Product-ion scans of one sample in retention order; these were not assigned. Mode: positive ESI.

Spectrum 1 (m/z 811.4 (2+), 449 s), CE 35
308.3 [3%] 612.0 [3%] 666.2 [14%] 667.2 [2%] 671.5 [2%] 680.2 [51%] 681.0 [13%] 722.8 [16%] 723.6 [6%] 728.3 [7%] 736.5 [29%] 737.2 [100%] 788.4 [31%] 789.6 [3%] 794.0 [13%] 801.8 [5%] 802.6 [4%] 994.5 [4%] 995.7 [2%] 1065.5 [5%] 1066.6 [8%] 1164.6 [11%] 1165.6 [22%] 1166.6 [6%] 1221.6 [3%] 1222.6 [8%] 1223.5 [3%]

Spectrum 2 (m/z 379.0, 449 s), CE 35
310.1 [31%] 311.0 [100%]

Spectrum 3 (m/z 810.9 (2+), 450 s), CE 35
308.3 [3%] 456.2 [2%] 666.1 [11%] 667.0 [2%] 671.1 [2%] 680.0 [55%] 680.9 [7%] 722.7 [15%] 727.7 [4%] 728.4 [3%] 736.6 [100%] 737.4 [15%] 779.9 [2%] 787.9 [13%] 788.6 [12%] 792.9 [4%] 793.7 [8%] 801.7 [6%] 994.5 [3%] 1065.5 [7%] 1066.5 [3%] 1164.6 [20%] 1165.6 [9%] 1166.6 [3%] 1221.6 [8%] 1222.6 [3%]

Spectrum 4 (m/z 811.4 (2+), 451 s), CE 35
308.4 [3%] 439.4 [2%] 456.3 [2%] 538.4 [2%] 665.8 [5%] 666.6 [10%] 671.5 [2%] 680.2 [52%] 681.0 [11%] 722.7 [14%] 723.5 [3%] 728.1 [6%] 736.7 [100%] 737.5 [30%] 788.3 [18%] 789.0 [7%] 793.3 [8%] 794.0 [4%] 802.2 [4%] 994.5 [4%] 995.5 [3%] 1065.5 [7%] 1066.5 [5%] 1164.5 [16%] 1165.6 [16%] 1166.5 [4%] 1221.6 [7%] 1222.6 [6%] 1223.6 [2%]

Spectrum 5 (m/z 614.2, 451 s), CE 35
323.1 [3%] 337.0 [2%] 355.3 [60%] 356.1 [63%] 398.1 [3%] 399.3 [2%] 410.2 [7%] 415.1 [3%] 436.0 [3%] 450.5 [3%] 451.5 [7%] 452.3 [6%] 479.8 [3%] 484.1 [31%] 485.1 [100%] 525.3 [3%] 527.0 [3%] 539.3 [5%] 555.2 [2%] 556.2 [4%] 569.2 [4%] 581.3 [2%] 596.2 [31%] 596.8 [12%] 604.9 [5%]

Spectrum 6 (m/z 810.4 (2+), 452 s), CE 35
439.2 [2%] 665.9 [7%] 666.6 [5%] 680.0 [41%] 680.9 [5%] 722.6 [11%] 727.5 [2%] 728.2 [3%] 736.7 [100%] 788.1 [17%] 789.0 [3%] 792.8 [2%] 793.6 [6%] 801.6 [4%] 994.4 [3%] 995.5 [2%] 1065.5 [8%] 1066.6 [3%] 1164.5 [17%] 1165.5 [8%] 1221.6 [6%] 1222.5 [4%]

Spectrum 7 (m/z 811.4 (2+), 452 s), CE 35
308.3 [3%] 665.8 [5%] 666.5 [10%] 680.2 [50%] 681.0 [16%] 722.7 [14%] 723.4 [3%] 727.7 [4%] 728.6 [3%] 736.3 [36%] 737.1 [100%] 788.3 [19%] 789.1 [6%] 793.6 [8%] 801.9 [10%] 994.5 [3%] 995.6 [2%] 1065.4 [6%] 1066.5 [6%] 1067.6 [2%] 1164.5 [13%] 1165.5 [15%] 1166.6 [5%] 1221.7 [5%] 1222.6 [7%] 1223.7 [3%]

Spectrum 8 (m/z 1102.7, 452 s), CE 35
339.4 [8%] 340.3 [3%] 372.4 [4%] 391.3 [4%] 485.3 [19%] 486.2 [22%] 487.3 [8%] 504.5 [3%] 505.4 [4%] 514.4 [3%] 535.1 [3%] 598.4 [3%] 607.4 [9%] 608.4 [7%] 616.3 [3%] 619.5 [3%] 632.3 [3%] 637.4 [4%] 647.3 [30%] 648.2 [31%] 665.3 [89%] 666.3 [100%] 746.2 [5%] 834.4 [6%] 835.4 [4%] 875.6 [4%] 876.5 [3%] 891.3 [4%] 892.3 [12%] 893.5 [11%] 971.4 [7%] 989.5 [4%] 1043.8 [11%] 1044.6 [28%] 1083.6 [8%] 1084.5 [47%]

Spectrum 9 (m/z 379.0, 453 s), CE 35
310.0 [30%] 311.0 [100%]

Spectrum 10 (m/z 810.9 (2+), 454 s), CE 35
308.3 [3%] 456.3 [3%] 538.3 [2%] 665.8 [6%] 666.5 [4%] 680.0 [39%] 680.9 [4%] 722.6 [11%] 727.7 [6%] 728.6 [2%] 736.7 [100%] 788.1 [18%] 789.0 [2%] 793.2 [4%] 793.9 [5%] 801.8 [4%] 994.5 [3%] 1065.5 [7%] 1066.4 [5%] 1164.6 [16%] 1165.6 [8%] 1166.6 [3%] 1221.5 [7%] 1222.5 [4%]

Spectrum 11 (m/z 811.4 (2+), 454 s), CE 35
308.3 [2%] 666.1 [13%] 667.0 [2%] 680.2 [42%] 681.0 [15%] 722.3 [5%] 723.2 [13%] 728.1 [6%] 736.7 [100%] 737.5 [23%] 780.4 [3%] 788.2 [17%] 789.1 [8%] 793.6 [9%] 801.8 [8%] 802.5 [3%] 994.5 [3%] 995.6 [3%] 1065.5 [6%] 1066.4 [6%] 1164.5 [14%] 1165.5 [13%] 1166.6 [5%] 1221.6 [5%] 1222.6 [5%]

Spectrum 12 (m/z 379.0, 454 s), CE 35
310.1 [38%] 311.0 [100%]

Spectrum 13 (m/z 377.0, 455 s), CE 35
308.0 [36%] 308.9 [100%]

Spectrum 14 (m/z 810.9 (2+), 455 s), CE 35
308.3 [3%] 538.2 [2%] 666.1 [16%] 679.9 [31%] 680.5 [22%] 722.4 [5%] 723.1 [7%] 728.0 [3%] 736.6 [100%] 737.4 [13%] 788.1 [22%] 788.9 [3%] 792.7 [2%] 793.3 [7%] 794.1 [6%] 801.8 [3%] 994.5 [4%] 1065.4 [9%] 1066.6 [4%] 1164.6 [16%] 1165.6 [8%] 1166.6 [3%] 1221.6 [7%] 1222.5 [4%]

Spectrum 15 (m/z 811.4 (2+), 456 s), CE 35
308.2 [4%] 456.3 [3%] 538.3 [2%] 666.1 [17%] 666.9 [4%] 679.8 [25%] 680.5 [45%] 681.4 [4%] 722.6 [14%] 723.4 [4%] 728.0 [7%] 736.3 [56%] 737.1 [100%] 787.9 [8%] 788.6 [19%] 789.6 [2%] 793.1 [6%] 794.0 [6%] 801.8 [8%] 802.5 [3%] 995.5 [2%] 1065.5 [9%] 1066.6 [7%] 1067.5 [3%] 1164.5 [20%] 1165.6 [16%] 1166.6 [5%] 1221.6 [7%] 1222.6 [8%] 1223.5 [2%]

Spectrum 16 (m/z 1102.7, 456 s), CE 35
339.1 [4%] 391.4 [4%] 485.4 [22%] 486.3 [15%] 487.3 [6%] 504.3 [3%] 514.3 [3%] 536.5 [2%] 598.2 [3%] 599.3 [3%] 607.4 [10%] 608.3 [5%] 632.3 [5%] 647.3 [31%] 648.4 [20%] 665.3 [100%] 666.4 [64%] 745.4 [4%] 746.4 [3%] 834.4 [2%] 835.3 [4%] 891.4 [6%] 892.4 [11%] 893.4 [5%] 970.5 [4%] 971.5 [7%] 989.5 [5%] 1043.4 [9%] 1044.5 [20%] 1074.7 [3%] 1083.6 [14%] 1084.6 [32%]

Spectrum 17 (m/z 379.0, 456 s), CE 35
310.1 [35%] 311.0 [100%]

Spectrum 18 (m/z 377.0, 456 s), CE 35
308.1 [31%] 309.0 [100%]

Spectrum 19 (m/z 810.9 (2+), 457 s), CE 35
439.2 [2%] 456.2 [2%] 666.0 [11%] 680.0 [45%] 680.9 [5%] 722.4 [6%] 723.1 [7%] 727.7 [3%] 736.6 [100%] 737.4 [13%] 788.1 [22%] 789.0 [3%] 793.3 [8%] 801.7 [4%] 994.4 [3%] 995.5 [3%] 1065.5 [8%] 1066.5 [2%] 1164.5 [19%] 1165.6 [10%] 1166.7 [2%] 1221.6 [8%] 1222.6 [4%]

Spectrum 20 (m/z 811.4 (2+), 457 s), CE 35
308.2 [3%] 439.3 [2%] 666.2 [13%] 680.2 [47%] 681.1 [10%] 722.4 [7%] 723.1 [9%] 727.8 [5%] 728.6 [2%] 736.7 [100%] 737.5 [16%] 788.2 [16%] 789.0 [4%] 793.3 [6%] 794.1 [5%] 801.5 [3%] 802.2 [6%] 994.5 [4%] 995.5 [2%] 1065.5 [6%] 1066.5 [5%] 1164.5 [14%] 1165.5 [11%] 1166.5 [3%] 1221.6 [7%] 1222.6 [5%]

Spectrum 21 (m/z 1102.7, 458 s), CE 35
340.2 [2%] 391.4 [2%] 485.3 [15%] 486.3 [14%] 487.2 [4%] 504.4 [6%] 514.3 [2%] 536.4 [3%] 607.3 [6%] 608.4 [4%] 617.7 [2%] 647.2 [15%] 648.3 [25%] 665.3 [64%] 666.3 [100%] 746.4 [5%] 834.4 [3%] 860.3 [5%] 874.5 [2%] 876.6 [4%] 891.5 [3%] 892.5 [9%] 893.5 [7%] 971.5 [5%] 989.4 [4%] 1044.4 [22%] 1074.5 [3%] 1084.5 [31%]

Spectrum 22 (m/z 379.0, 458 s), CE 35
310.0 [32%] 311.0 [100%]

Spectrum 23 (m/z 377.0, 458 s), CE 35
308.0 [34%] 309.0 [100%]

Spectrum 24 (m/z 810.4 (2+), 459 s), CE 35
308.3 [2%] 665.8 [7%] 666.6 [7%] 679.8 [23%] 680.5 [26%] 722.6 [12%] 727.8 [3%] 736.6 [100%] 737.5 [18%] 788.1 [19%] 793.2 [7%] 794.0 [2%] 802.0 [3%] 994.4 [3%] 1065.5 [6%] 1066.5 [5%] 1164.5 [16%] 1165.5 [10%] 1221.6 [7%] 1222.6 [4%]

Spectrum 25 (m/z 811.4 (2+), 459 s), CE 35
308.2 [5%] 456.3 [2%] 666.2 [13%] 667.0 [3%] 680.1 [45%] 681.0 [17%] 714.7 [3%] 722.8 [11%] 723.6 [5%] 728.1 [4%] 736.7 [100%] 737.5 [33%] 788.3 [13%] 788.9 [7%] 793.7 [9%] 801.8 [2%] 994.5 [3%] 995.6 [4%] 1065.5 [6%] 1066.5 [5%] 1164.7 [14%] 1165.6 [16%] 1166.6 [5%] 1221.6 [4%] 1222.5 [7%] 1223.6 [2%]

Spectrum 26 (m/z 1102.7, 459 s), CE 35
339.1 [8%] 340.2 [2%] 357.3 [3%] 358.3 [2%] 372.3 [4%] 485.4 [23%] 486.2 [23%] 487.3 [8%] 504.3 [8%] 505.1 [2%] 514.2 [2%] 515.4 [2%] 536.4 [4%] 599.3 [4%] 607.3 [8%] 608.3 [12%] 632.3 [3%] 647.4 [21%] 648.4 [33%] 665.3 [84%] 666.3 [100%] 667.0 [2%] 731.5 [3%] 746.4 [4%] 834.8 [4%] 876.4 [3%] 891.5 [4%] 892.4 [14%] 893.5 [9%] 971.5 [9%] 989.6 [4%] 1043.4 [8%] 1044.4 [24%] 1074.6 [5%] 1083.7 [6%] 1084.7 [52%]

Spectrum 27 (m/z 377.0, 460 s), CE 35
308.0 [28%] 309.1 [100%]

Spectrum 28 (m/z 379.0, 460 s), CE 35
310.1 [43%] 311.1 [100%]

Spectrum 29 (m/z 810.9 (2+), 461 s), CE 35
308.2 [4%] 439.2 [2%] 456.3 [4%] 538.3 [4%] 555.3 [2%] 609.4 [2%] 626.4 [2%] 658.2 [2%] 666.0 [28%] 667.1 [2%] 671.3 [2%] 679.9 [47%] 680.5 [40%] 722.6 [18%] 723.3 [4%] 727.6 [8%] 728.3 [2%] 736.3 [100%] 737.0 [82%] 780.5 [2%] 788.4 [35%] 792.9 [5%] 793.6 [11%] 801.7 [7%] 994.4 [7%] 995.5 [4%] 1065.5 [13%] 1066.6 [5%] 1136.5 [2%] 1164.5 [29%] 1165.6 [16%] 1166.6 [4%] 1221.5 [13%] 1222.5 [6%] 1223.6 [2%] 1358.6 [2%]

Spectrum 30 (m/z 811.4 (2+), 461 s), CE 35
308.3 [3%] 439.1 [3%] 456.3 [2%] 555.3 [2%] 666.2 [9%] 667.0 [4%] 671.3 [2%] 679.8 [17%] 680.5 [36%] 681.4 [2%] 722.4 [7%] 723.1 [11%] 727.7 [3%] 728.7 [3%] 736.7 [100%] 737.5 [30%] 788.2 [13%] 789.0 [6%] 793.1 [4%] 794.1 [6%] 801.9 [8%] 994.5 [3%] 995.5 [4%] 1065.4 [5%] 1066.4 [6%] 1164.5 [13%] 1165.5 [15%] 1166.6 [5%] 1221.5 [6%] 1222.6 [7%] 1223.6 [2%]

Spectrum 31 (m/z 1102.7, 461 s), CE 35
339.5 [5%] 357.0 [3%] 372.2 [3%] 391.4 [3%] 392.2 [2%] 485.3 [18%] 486.3 [18%] 487.3 [2%] 504.5 [6%] 505.4 [3%] 536.0 [4%] 599.3 [3%] 607.3 [9%] 608.3 [10%] 633.3 [2%] 647.3 [29%] 648.3 [23%] 665.3 [100%] 666.3 [67%] 745.4 [3%] 746.4 [2%] 875.6 [3%] 876.6 [4%] 891.6 [3%] 892.4 [9%] 893.4 [5%] 970.5 [2%] 971.7 [4%] 988.6 [3%] 989.6 [7%] 1043.7 [4%] 1044.5 [19%] 1073.9 [3%] 1074.7 [3%] 1083.6 [6%] 1084.6 [39%]

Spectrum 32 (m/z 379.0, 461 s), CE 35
310.0 [29%] 311.0 [100%]

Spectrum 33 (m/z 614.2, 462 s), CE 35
176.2 [3%] 196.2 [7%] 200.2 [3%] 237.3 [3%] 351.4 [3%] 355.0 [38%] 356.2 [50%] 368.7 [5%] 371.1 [3%] 398.5 [9%] 399.5 [11%] 400.5 [7%] 401.4 [5%] 415.4 [3%] 439.3 [3%] 449.3 [10%] 450.4 [4%] 451.4 [8%] 452.3 [14%] 456.2 [4%] 457.4 [5%] 467.4 [9%] 479.9 [6%] 484.3 [13%] 485.3 [100%] 519.4 [6%] 538.0 [3%] 539.1 [9%] 547.4 [3%] 567.3 [10%] 581.3 [23%] 590.9 [3%] 595.9 [41%] 596.8 [11%] 600.4 [3%] 604.7 [5%]

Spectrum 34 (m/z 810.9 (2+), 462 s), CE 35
308.3 [5%] 421.4 [3%] 439.2 [4%] 456.3 [4%] 538.3 [2%] 666.0 [17%] 680.1 [83%] 681.1 [9%] 722.7 [20%] 723.6 [3%] 727.7 [6%] 728.4 [4%] 736.4 [100%] 737.0 [78%] 788.2 [32%] 789.0 [4%] 792.8 [5%] 793.5 [10%] 794.3 [3%] 801.6 [2%] 802.3 [2%] 994.4 [6%] 995.6 [4%] 1065.5 [9%] 1066.6 [5%] 1164.6 [25%] 1165.5 [14%] 1166.6 [2%] 1221.6 [11%] 1222.6 [8%]

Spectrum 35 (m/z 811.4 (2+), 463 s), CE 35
308.2 [2%] 456.2 [2%] 665.8 [4%] 666.5 [10%] 680.3 [48%] 681.0 [11%] 722.9 [13%] 723.6 [3%] 727.8 [4%] 728.5 [2%] 736.7 [100%] 737.5 [29%] 787.9 [5%] 788.6 [18%] 793.2 [5%] 794.0 [8%] 801.4 [2%] 802.3 [5%] 994.5 [3%] 1065.4 [5%] 1066.5 [5%] 1164.5 [13%] 1165.6 [15%] 1166.6 [5%] 1221.7 [5%] 1222.6 [5%]

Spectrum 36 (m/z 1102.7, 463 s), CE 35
339.4 [4%] 340.4 [5%] 357.1 [4%] 391.3 [5%] 485.4 [12%] 486.4 [20%] 487.4 [5%] 504.2 [5%] 505.2 [5%] 536.4 [6%] 537.2 [2%] 598.4 [3%] 607.3 [8%] 608.5 [13%] 619.4 [3%] 632.7 [6%] 633.5 [2%] 647.3 [20%] 648.4 [35%] 665.3 [74%] 666.3 [100%] 745.2 [2%] 746.5 [6%] 835.7 [3%] 860.4 [3%] 875.5 [4%] 876.4 [5%] 891.5 [4%] 892.4 [11%] 893.4 [9%] 971.5 [7%] 989.6 [7%] 1043.4 [4%] 1044.4 [34%] 1074.6 [7%] 1084.5 [46%]

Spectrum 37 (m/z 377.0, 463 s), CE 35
308.1 [41%] 309.0 [100%]

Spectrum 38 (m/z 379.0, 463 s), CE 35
309.9 [30%] 311.0 [100%]

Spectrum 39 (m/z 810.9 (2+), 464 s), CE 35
308.2 [2%] 665.9 [7%] 666.5 [8%] 671.1 [2%] 680.1 [49%] 681.0 [4%] 722.7 [12%] 727.7 [4%] 736.6 [100%] 788.2 [19%] 793.2 [6%] 794.0 [3%] 801.7 [4%] 994.4 [4%] 1065.5 [7%] 1066.5 [2%] 1164.5 [16%] 1165.7 [9%] 1166.7 [2%] 1221.5 [5%] 1222.6 [5%]

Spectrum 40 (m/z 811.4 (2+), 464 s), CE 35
308.3 [3%] 439.1 [2%] 666.2 [11%] 667.0 [2%] 679.9 [23%] 680.6 [30%] 681.5 [3%] 722.3 [3%] 723.1 [8%] 728.2 [5%] 736.7 [100%] 737.6 [21%] 780.4 [3%] 788.4 [21%] 793.3 [6%] 794.2 [6%] 801.8 [4%] 995.6 [3%] 1065.5 [4%] 1066.5 [6%] 1164.6 [11%] 1165.6 [15%] 1166.5 [6%] 1221.8 [3%] 1222.8 [7%]

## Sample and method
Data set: Comparison of leaf metabolites among spinach varieties 2
